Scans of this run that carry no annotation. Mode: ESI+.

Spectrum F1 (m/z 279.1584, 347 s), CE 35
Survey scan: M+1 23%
"Product m/z","intensity"
"204.8749","100"
"149.0370","33"
"261.1922","18"
"237.7930","14"
"167.0326","6"
"251.0362","6"
"233.0550","5"
"235.7333","4"

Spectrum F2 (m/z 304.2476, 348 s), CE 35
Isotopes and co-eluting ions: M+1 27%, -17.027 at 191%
"Product m/z","intensity"
"262.8745","100"
"286.9967","98"
"286.0494","44"
"263.9748","21"
"258.7444","11"
"198.9485","9"
"257.9438","6"
"281.8257","5"

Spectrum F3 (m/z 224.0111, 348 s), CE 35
"Product m/z","intensity"
"182.7942","100"
"207.1283","34"
"207.9807","5"
"178.0629","4"
"206.1072","3"
"177.2086","3"

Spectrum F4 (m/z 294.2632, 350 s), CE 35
"Product m/z","intensity"
"249.0479","100"
"276.0218","5"
"252.9484","4"

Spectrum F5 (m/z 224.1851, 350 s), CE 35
"Product m/z","intensity"
"182.8724","100"
"207.1024","78"
"208.0393","9"
"200.9475","4"

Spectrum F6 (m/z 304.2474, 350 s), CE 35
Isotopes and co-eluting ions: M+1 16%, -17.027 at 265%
"Product m/z","intensity"
"262.8816","100"
"286.8613","61"
"286.1724","46"
"257.9638","22"
"263.9514","22"
"259.0092","15"
"260.0175","8"
"283.1726","7"
"275.9119","7"
"190.1928","5"
"245.0190","5"
"166.1093","4"
"162.0557","4"
"241.0775","4"

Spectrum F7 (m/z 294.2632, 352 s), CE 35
"Product m/z","intensity"
"248.9647","100"
"276.0421","7"
"252.7186","5"

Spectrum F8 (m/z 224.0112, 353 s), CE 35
"Product m/z","intensity"
"182.9223","100"
"207.0802","32"
"206.0872","7"
"177.9541","5"
"208.0632","5"

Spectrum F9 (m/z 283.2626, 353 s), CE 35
"Product m/z","intensity"
"265.2798","100"
"247.3123","45"
"176.9946","25"
"133.0566","24"
"241.2415","22"
"135.0193","21"
"95.0434","16"
"149.1533","15"
"108.9863","12"
"213.2604","12"
"123.1549","12"
"236.9726","12"
"163.1213","11"
"239.1394","11"

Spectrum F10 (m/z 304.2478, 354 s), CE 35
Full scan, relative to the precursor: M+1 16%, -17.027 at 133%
"Product m/z","intensity"
"286.8420","100"
"262.8397","94"
"285.8215","36"
"280.8124","17"
"263.9955","14"
"216.0378","9"
"185.2332","7"
"273.9246","6"
"268.3276","6"
"258.0354","6"
"276.0794","6"
"258.7258","4"
"177.2275","3"
"201.1259","3"

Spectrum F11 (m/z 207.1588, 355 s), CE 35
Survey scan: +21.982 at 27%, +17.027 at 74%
"Product m/z","intensity"
"150.9844","100"
"132.9456","42"
"144.9795","34"
"88.9257","23"
"189.1084","20"
"161.0472","5"
"179.0441","3"

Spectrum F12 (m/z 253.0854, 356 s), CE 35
"Product m/z","intensity"
"211.9334","100"
"234.9391","66"
"151.0575","37"
"208.0934","26"
"197.1032","23"
"207.2375","20"
"225.0407","16"
"195.0158","13"
"217.0845","10"
"209.1024","9"
"133.1224","6"
"193.0787","5"
"142.9495","5"
"155.0148","5"

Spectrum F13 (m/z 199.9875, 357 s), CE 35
"Product m/z","intensity"
"158.8774","100"

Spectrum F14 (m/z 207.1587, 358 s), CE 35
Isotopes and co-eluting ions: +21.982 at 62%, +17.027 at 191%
"Product m/z","intensity"
"151.0217","100"
"133.0727","58"
"145.0212","38"
"189.0815","24"
"88.9917","21"
"166.0552","4"
"163.1451","3"

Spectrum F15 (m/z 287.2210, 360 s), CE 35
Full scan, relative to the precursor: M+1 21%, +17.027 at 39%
"Product m/z","intensity"
"269.0917","100"
"203.1046","57"
"270.2097","34"
"224.9665","27"
"174.9601","22"
"259.2648","22"
"246.0395","21"
"160.8835","20"
"268.0266","19"
"230.9085","19"
"223.0444","18"
"255.0499","17"
"240.9473","15"
"201.0504","12"

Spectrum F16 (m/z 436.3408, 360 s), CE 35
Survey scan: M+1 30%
"Product m/z","intensity"
"392.0496","100"
"391.2846","31"
"395.7556","6"
"419.1793","5"
"260.1906","3"

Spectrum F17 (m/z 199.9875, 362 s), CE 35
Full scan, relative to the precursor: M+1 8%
"Product m/z","intensity"
"158.8476","100"

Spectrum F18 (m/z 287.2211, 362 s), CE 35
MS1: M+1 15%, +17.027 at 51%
"Product m/z","intensity"
"269.0141","100"
"203.0043","53"
"241.0725","37"
"245.1699","35"
"245.9539","33"
"174.8248","27"
"231.0554","27"
"189.0655","23"
"199.1264","22"
"125.0378","22"
"259.0909","21"
"225.0483","21"
"228.0005","14"
"187.0071","12"

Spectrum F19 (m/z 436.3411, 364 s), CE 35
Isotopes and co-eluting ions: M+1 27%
"Product m/z","intensity"
"390.9475","100"

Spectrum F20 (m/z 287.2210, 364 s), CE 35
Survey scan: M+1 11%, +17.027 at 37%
"Product m/z","intensity"
"269.1968","100"
"203.1541","70"
"224.9640","59"
"227.1273","52"
"175.0484","41"
"245.1336","31"
"245.9647","27"
"240.9482","26"
"269.9975","26"
"268.2690","19"
"259.3173","19"
"125.0338","19"
"176.9316","17"
"186.8499","17"

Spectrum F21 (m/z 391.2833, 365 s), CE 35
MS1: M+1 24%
"Product m/z","intensity"
"148.8986","100"
"149.9872","40"
"280.0827","36"
"279.0460","29"
"167.0166","19"
"168.0135","12"
"347.2229","12"
"350.6555","5"
"261.3133","4"
"373.6737","4"

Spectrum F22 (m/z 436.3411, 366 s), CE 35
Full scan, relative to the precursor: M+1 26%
"Product m/z","intensity"
"391.0061","100"
"390.3945","14"
"148.8578","4"

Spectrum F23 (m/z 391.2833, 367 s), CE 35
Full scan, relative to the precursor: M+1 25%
"Product m/z","intensity"
"148.9663","100"
"150.0215","61"
"166.9470","42"
"279.8644","24"
"261.3251","12"
"278.8059","12"
"168.0198","10"
"374.9891","5"
"374.1111","3"
"261.9409","3"

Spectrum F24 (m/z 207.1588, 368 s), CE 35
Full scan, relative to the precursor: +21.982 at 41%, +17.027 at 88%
"Product m/z","intensity"
"151.0278","100"
"133.0607","49"
"145.0676","29"
"89.0169","20"
"189.1270","16"
"160.9611","5"

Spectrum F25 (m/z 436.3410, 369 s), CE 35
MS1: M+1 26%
"Product m/z","intensity"
"391.0655","100"
"390.4144","10"
"278.9360","4"
"419.2526","4"
"149.0517","3"

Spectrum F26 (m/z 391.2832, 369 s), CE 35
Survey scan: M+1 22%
"Product m/z","intensity"
"148.9879","100"
"150.0585","59"
"280.0596","36"
"278.9760","22"
"261.2052","13"
"167.0254","12"
"168.1266","8"
"350.8454","7"
"259.2630","5"
"346.0053","4"
"375.1542","4"
"374.1219","4"
"189.1584","3"
"349.0577","3"

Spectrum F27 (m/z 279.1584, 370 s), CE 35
"Product m/z","intensity"
"204.8393","100"
"148.8918","24"
"261.1461","8"
"167.0592","5"
"233.0870","4"
"251.1782","3"
"221.1512","3"

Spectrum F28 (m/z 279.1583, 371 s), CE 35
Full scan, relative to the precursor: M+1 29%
"Product m/z","intensity"
"204.8446","100"
"148.8553","25"
"260.9858","20"
"238.0853","10"
"166.9582","5"
"251.1903","4"
"236.2271","3"
"201.1419","3"
"262.1428","3"
"187.0740","3"

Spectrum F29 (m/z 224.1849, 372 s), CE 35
"Product m/z","intensity"
"182.8689","100"
"207.0592","75"
"208.1198","8"
"206.1759","8"
"177.9944","5"

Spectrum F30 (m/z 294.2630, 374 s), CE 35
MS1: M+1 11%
"Product m/z","intensity"
"249.0555","100"
"252.8977","4"
"276.0182","3"

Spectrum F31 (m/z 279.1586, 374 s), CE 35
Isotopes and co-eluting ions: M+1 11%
"Product m/z","intensity"
"148.9821","100"
"261.0797","32"
"166.9581","21"
"238.0614","14"
"235.1396","11"
"243.0941","10"
"221.1678","8"
"250.9694","8"
"264.3275","7"
"223.0004","4"
"224.9937","4"
"147.0959","4"
"93.0248","4"
"233.0838","4"

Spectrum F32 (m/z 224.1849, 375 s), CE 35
"Product m/z","intensity"
"182.8805","100"
"207.0241","69"
"207.9842","5"
"178.1317","3"

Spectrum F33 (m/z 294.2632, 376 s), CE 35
"Product m/z","intensity"
"249.0081","100"
"252.9808","4"
"276.0419","3"

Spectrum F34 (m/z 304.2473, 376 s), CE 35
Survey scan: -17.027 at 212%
"Product m/z","intensity"
"262.9493","100"
"286.3462","57"
"286.9792","46"
"259.0418","23"
"240.8548","10"
"280.8685","10"
"245.0406","8"
"243.0928","7"
"268.9981","5"
"263.9565","5"
"199.0079","5"
"294.9780","4"
"219.0475","4"
"260.1418","3"

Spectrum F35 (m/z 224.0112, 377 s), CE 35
"Product m/z","intensity"
"182.8819","100"
"207.0616","42"
"178.0367","6"
"208.1094","6"
"205.9924","6"
"200.8374","5"
"196.0210","3"

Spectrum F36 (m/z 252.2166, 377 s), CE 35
"Product m/z","intensity"
"207.1365","100"
"210.9619","37"
"151.0723","26"
"234.1147","16"
"224.1935","6"
"235.1036","4"
"128.9656","3"

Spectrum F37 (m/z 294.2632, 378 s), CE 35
"Product m/z","intensity"
"248.9785","100"
"253.0024","4"
"275.9906","3"

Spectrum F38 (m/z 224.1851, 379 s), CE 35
"Product m/z","intensity"
"182.9003","100"
"207.0596","64"
"206.2572","9"
"208.0392","7"
"178.0322","6"
"200.8540","5"

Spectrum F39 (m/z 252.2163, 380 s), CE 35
"Product m/z","intensity"
"207.1779","100"
"210.8750","33"
"150.9861","24"
"233.9977","16"
"235.0525","9"
"225.1886","4"
"139.9518","3"

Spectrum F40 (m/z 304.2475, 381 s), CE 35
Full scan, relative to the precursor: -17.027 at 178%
"Product m/z","intensity"
"262.8380","100"
"286.9317","76"
"286.3092","28"
"259.0807","22"
"280.9402","18"
"263.8639","14"
"258.0663","12"
"241.0842","6"
"267.9830","5"
"255.1781","5"
"169.8849","4"
"274.1030","3"
"167.9282","3"
"199.1651","3"

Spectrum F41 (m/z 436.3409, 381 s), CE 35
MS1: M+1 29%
"Product m/z","intensity"
"392.0066","100"
"391.1602","33"
"261.1420","4"
"308.8794","4"
"254.9914","4"

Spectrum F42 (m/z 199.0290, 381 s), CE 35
"Product m/z","intensity"
"157.9438","100"
"82.9625","81"
"97.0206","78"
"68.9073","55"
"110.9710","51"
"80.9896","44"
"92.9698","43"
"106.9594","37"
"121.0395","36"
"181.1609","33"
"113.9380","29"
"100.0317","23"
"66.9567","22"
"125.0638","22"

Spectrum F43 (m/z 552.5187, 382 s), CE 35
"Product m/z","intensity"
"537.8763","100"
"464.8558","90"
"511.1871","63"
"492.5991","45"
"535.2666","39"
"512.1706","30"
"477.1650","30"
"510.0557","23"
"506.7252","19"
"488.2751","14"

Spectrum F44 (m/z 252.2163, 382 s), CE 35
"Product m/z","intensity"
"207.1222","100"
"210.9440","38"
"234.0522","15"
"151.0360","14"
"235.0840","13"
"224.2369","6"
"117.9024","5"
"238.1155","4"

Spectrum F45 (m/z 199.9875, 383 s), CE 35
"Product m/z","intensity"
"158.8824","100"

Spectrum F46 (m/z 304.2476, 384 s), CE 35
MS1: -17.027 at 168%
"Product m/z","intensity"
"286.7910","100"
"262.7277","70"
"285.8450","35"
"258.9684","12"
"218.9858","9"
"263.8963","9"
"283.2696","8"
"244.9000","6"
"288.9297","5"
"199.0478","5"
"258.0090","5"
"196.2247","4"
"246.0202","4"
"169.2005","3"

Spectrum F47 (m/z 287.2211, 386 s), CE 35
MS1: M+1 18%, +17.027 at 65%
"Product m/z","intensity"
"174.9732","100"
"203.0336","97"
"259.1192","49"
"225.0253","42"
"199.1187","39"
"171.0855","39"
"243.2722","28"
"245.8981","25"
"206.1686","25"
"270.2235","22"
"190.2338","21"
"149.0520","21"
"245.1374","17"
"227.1402","17"

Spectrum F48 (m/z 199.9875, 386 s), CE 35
"Product m/z","intensity"
"158.8500","100"

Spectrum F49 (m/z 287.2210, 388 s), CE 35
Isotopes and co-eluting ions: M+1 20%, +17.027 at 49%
"Product m/z","intensity"
"203.0782","100"
"224.9360","92"
"241.0220","48"
"174.9755","44"
"227.0854","43"
"245.9597","37"
"250.9794","31"
"259.2026","24"
"149.0989","24"
"270.0461","21"
"217.1916","19"
"187.0345","17"
"223.0322","17"
"124.9762","15"

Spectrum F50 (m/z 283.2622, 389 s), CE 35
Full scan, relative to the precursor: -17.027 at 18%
"Product m/z","intensity"
"265.2600","100"
"247.2645","42"
"133.0861","23"
"241.2708","19"
"177.1031","19"
"94.9861","17"
"163.1806","15"
"213.1356","14"
"149.1432","13"
"237.1017","13"
"135.1116","12"
"109.1115","11"
"239.0045","9"
"88.9805","9"

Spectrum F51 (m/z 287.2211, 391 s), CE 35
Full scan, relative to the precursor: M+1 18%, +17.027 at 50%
"Product m/z","intensity"
"203.0954","100"
"224.9094","60"
"223.0581","43"
"241.0720","32"
"245.2284","27"
"174.8905","26"
"162.8787","21"
"214.9886","20"
"188.8421","19"
"186.9526","18"
"226.9660","16"
"199.1792","15"
"245.9188","15"
"169.1215","14"

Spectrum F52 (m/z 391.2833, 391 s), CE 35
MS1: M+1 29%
"Product m/z","intensity"
"148.9427","100"
"150.0883","35"
"280.0061","26"
"166.9864","17"
"278.9721","14"
"167.9011","8"
"351.2590","6"
"347.3151","5"
"375.2413","4"
"333.2272","3"

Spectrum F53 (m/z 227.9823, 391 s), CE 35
"Product m/z","intensity"
"186.9031","100"
"210.0656","4"

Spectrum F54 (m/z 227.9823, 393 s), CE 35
"Product m/z","intensity"
"186.9353","100"
"209.2167","4"
"210.1169","4"

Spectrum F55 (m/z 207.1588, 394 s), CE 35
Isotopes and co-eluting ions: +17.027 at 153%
"Product m/z","intensity"
"151.0155","100"
"132.9715","56"
"145.1050","37"
"88.9993","28"
"189.0994","20"
"179.0206","7"
"148.9403","4"
"163.0603","4"
"160.9927","3"
"106.8458","3"

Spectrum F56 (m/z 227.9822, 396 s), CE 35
"Product m/z","intensity"
"186.8571","100"

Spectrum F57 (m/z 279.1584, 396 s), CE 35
"Product m/z","intensity"
"204.8232","100"
"148.9113","39"
"261.1298","21"
"232.9502","7"
"166.9190","5"
"203.2054","4"
"237.2214","4"
"221.2399","4"

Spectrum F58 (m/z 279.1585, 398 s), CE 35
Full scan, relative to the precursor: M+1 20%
"Product m/z","intensity"
"149.0404","100"
"261.0603","74"
"167.0066","27"
"237.7711","21"
"235.0445","20"
"233.0822","18"
"200.8888","16"
"250.9915","9"
"203.2152","8"
"173.0454","8"
"157.1195","8"
"234.2135","8"
"219.0915","8"
"243.2557","6"

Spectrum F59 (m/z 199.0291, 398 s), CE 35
"Product m/z","intensity"
"157.9620","100"
"96.9388","98"
"82.9800","88"
"107.0359","60"
"80.8862","54"
"121.0676","51"
"110.9705","46"
"68.9677","46"
"95.0648","44"
"181.1449","41"
"93.0153","40"
"114.0370","31"
"125.0409","23"
"128.1404","22"

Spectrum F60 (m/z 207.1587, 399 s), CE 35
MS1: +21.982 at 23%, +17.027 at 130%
"Product m/z","intensity"
"150.9889","100"
"133.0399","50"
"145.0139","34"
"189.0844","23"
"88.9683","20"
"160.9410","6"
"179.0811","4"
"162.9262","4"
"100.9275","4"

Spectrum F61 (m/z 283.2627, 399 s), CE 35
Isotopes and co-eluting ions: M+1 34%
"Product m/z","intensity"
"265.2211","100"
"133.0797","27"
"247.2034","27"
"241.0563","21"
"177.1689","19"
"121.0659","18"
"94.9350","17"
"134.9549","14"
"237.1058","14"
"109.0432","13"
"195.1035","12"
"137.1161","11"
"154.9744","11"
"149.0343","11"

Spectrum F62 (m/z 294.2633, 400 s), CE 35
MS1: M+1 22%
"Product m/z","intensity"
"248.9668","100"
"276.0828","5"

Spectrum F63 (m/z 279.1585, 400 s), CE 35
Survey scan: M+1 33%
"Product m/z","intensity"
"204.8281","100"
"149.0378","30"
"261.1822","8"
"166.9179","6"

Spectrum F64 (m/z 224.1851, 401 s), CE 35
"Product m/z","intensity"
"182.9331","100"
"207.1099","80"
"206.1418","9"
"207.9845","7"
"177.8316","5"

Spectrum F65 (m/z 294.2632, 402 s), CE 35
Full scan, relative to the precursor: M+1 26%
"Product m/z","intensity"
"249.0068","100"
"275.9609","6"

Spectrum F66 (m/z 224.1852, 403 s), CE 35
"Product m/z","intensity"
"182.8392","100"
"207.0385","76"
"208.0107","10"
"200.8658","5"
"206.0446","5"
"177.8725","5"

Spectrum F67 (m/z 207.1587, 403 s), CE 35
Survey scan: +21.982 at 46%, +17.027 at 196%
"Product m/z","intensity"
"151.0742","100"
"133.0539","56"
"145.0718","33"
"88.9883","25"
"188.9809","18"
"179.0902","4"
"119.0561","3"
"162.8739","3"

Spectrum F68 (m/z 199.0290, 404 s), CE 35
"Product m/z","intensity"
"96.8883","100"
"83.0340","99"
"158.0100","85"
"107.0115","74"
"121.0156","73"
"68.9998","68"
"81.0033","54"
"111.0500","52"
"92.9983","49"
"95.0109","47"
"113.9984","37"
"100.0742","35"
"163.1012","30"
"181.1089","29"

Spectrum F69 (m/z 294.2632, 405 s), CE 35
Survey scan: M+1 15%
"Product m/z","intensity"
"248.9878","100"
"276.0825","5"
"173.0848","4"

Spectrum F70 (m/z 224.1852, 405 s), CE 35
"Product m/z","intensity"
"182.9107","100"
"207.0686","79"
"208.0771","10"
"177.8934","6"
"206.0236","4"

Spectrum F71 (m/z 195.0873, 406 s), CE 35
"Product m/z","intensity"
"138.0560","100"
"177.0518","14"
"88.9805","14"
"133.0553","11"
"151.0788","3"

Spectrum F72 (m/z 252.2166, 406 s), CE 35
"Product m/z","intensity"
"207.1383","100"
"210.9296","22"
"233.9613","12"
"235.0286","12"
"151.1028","11"

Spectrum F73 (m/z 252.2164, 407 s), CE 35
"Product m/z","intensity"
"207.0723","100"
"210.9962","19"
"150.9933","11"
"234.1447","10"
"235.0944","5"
"237.9684","4"

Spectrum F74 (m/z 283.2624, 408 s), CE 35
"Product m/z","intensity"
"265.0933","100"
"247.2627","25"
"109.0251","18"
"133.0689","18"
"241.1743","17"
"177.1924","16"
"88.9918","15"
"241.9499","10"
"135.0701","9"
"213.2296","9"
"94.9683","9"
"163.1421","9"
"120.8904","8"
"268.8065","8"

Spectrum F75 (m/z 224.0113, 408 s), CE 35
"Product m/z","intensity"
"182.8232","100"
"207.1279","42"
"208.1560","8"
"200.8632","6"
"153.1172","4"
"178.0760","4"

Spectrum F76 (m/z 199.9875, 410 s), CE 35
"Product m/z","intensity"
"158.8395","100"
"182.0872","3"

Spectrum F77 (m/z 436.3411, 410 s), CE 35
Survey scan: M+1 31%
"Product m/z","intensity"
"391.9805","100"
"391.1450","27"
"416.8161","7"
"390.4445","6"
"380.3800","6"
"395.9103","4"

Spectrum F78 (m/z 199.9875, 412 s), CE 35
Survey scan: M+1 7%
"Product m/z","intensity"
"158.9596","100"

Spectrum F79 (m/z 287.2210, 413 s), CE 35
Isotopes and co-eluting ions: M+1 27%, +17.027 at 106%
"Product m/z","intensity"
"269.1786","100"
"203.0623","81"
"174.9654","57"
"225.0235","50"
"268.2782","38"
"259.1603","30"
"223.0074","30"
"270.0635","25"
"228.0443","19"
"188.9629","18"
"215.2231","18"
"227.1388","17"
"125.0061","17"
"246.0833","16"

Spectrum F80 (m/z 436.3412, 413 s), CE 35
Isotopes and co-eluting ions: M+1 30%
"Product m/z","intensity"
"392.1054","100"
"391.4002","63"
"424.6635","7"
"419.3452","6"
"401.9063","4"

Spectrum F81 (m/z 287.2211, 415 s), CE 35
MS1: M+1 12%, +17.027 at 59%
"Product m/z","intensity"
"268.7136","100"
"203.0613","55"
"225.0489","54"
"269.3314","41"
"175.0252","39"
"231.0708","21"
"258.9925","20"
"186.9969","20"
"188.9282","20"
"206.8849","16"
"201.0600","15"
"243.9236","14"
"205.1238","12"
"227.0660","12"

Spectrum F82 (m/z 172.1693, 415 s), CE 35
"Product m/z","intensity"
"130.8826","100"
"154.0795","21"
"155.0749","5"
"89.0846","4"
"143.9844","4"

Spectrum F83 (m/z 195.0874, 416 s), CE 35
"Product m/z","intensity"
"138.0517","100"
"177.0941","14"
"88.9583","12"
"133.0283","12"
"151.1134","6"

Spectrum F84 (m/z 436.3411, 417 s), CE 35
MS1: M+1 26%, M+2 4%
"Product m/z","intensity"
"390.9190","100"

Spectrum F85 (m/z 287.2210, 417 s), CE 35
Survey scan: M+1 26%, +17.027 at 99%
"Product m/z","intensity"
"269.3171","100"
"203.0692","92"
"174.9602","63"
"241.2621","54"
"225.0262","47"
"202.0178","37"
"187.1532","35"
"227.1026","29"
"110.9144","28"
"222.8445","21"
"214.9619","18"
"246.1257","17"
"233.2014","16"
"170.8188","16"

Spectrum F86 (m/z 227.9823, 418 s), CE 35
"Product m/z","intensity"
"186.8319","100"
"210.1822","4"
"209.1522","4"

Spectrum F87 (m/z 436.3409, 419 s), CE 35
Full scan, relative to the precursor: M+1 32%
"Product m/z","intensity"
"391.0408","100"
"390.4310","10"
"149.1488","3"

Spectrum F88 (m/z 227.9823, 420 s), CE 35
"Product m/z","intensity"
"186.9211","100"
"210.1491","4"

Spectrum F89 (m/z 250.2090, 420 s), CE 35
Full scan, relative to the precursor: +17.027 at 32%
"Product m/z","intensity"
"174.1057","100"
"208.8923","82"
"231.9452","54"
"173.1883","46"
"116.0054","33"
"233.0146","31"
"203.7877","31"
"114.9293","29"
"180.1346","21"
"207.0462","16"
"136.1237","11"
"190.1692","9"
"118.0133","9"
"101.9876","7"

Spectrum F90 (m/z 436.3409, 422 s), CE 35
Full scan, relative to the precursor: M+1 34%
"Product m/z","intensity"
"391.0564","100"
"390.4483","24"
"419.1913","3"

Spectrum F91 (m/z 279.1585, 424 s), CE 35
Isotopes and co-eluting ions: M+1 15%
"Product m/z","intensity"
"204.8867","100"
"149.0123","31"
"261.1429","17"
"166.8625","12"
"236.9971","5"
"200.9875","5"
"233.1003","4"
"238.0099","4"
"220.8927","3"
"235.0175","3"

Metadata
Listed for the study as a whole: Petroselinum crispum, blank sample
MS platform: LTQ-FT (Thermo Fisher Scientific)
This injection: cultivar: Paramount; treatment: greenhouse grown, 34S labeled; tissue: shoot; organism: Petroselinum crispum
Title: LC-MS analysis of parsley
Accession: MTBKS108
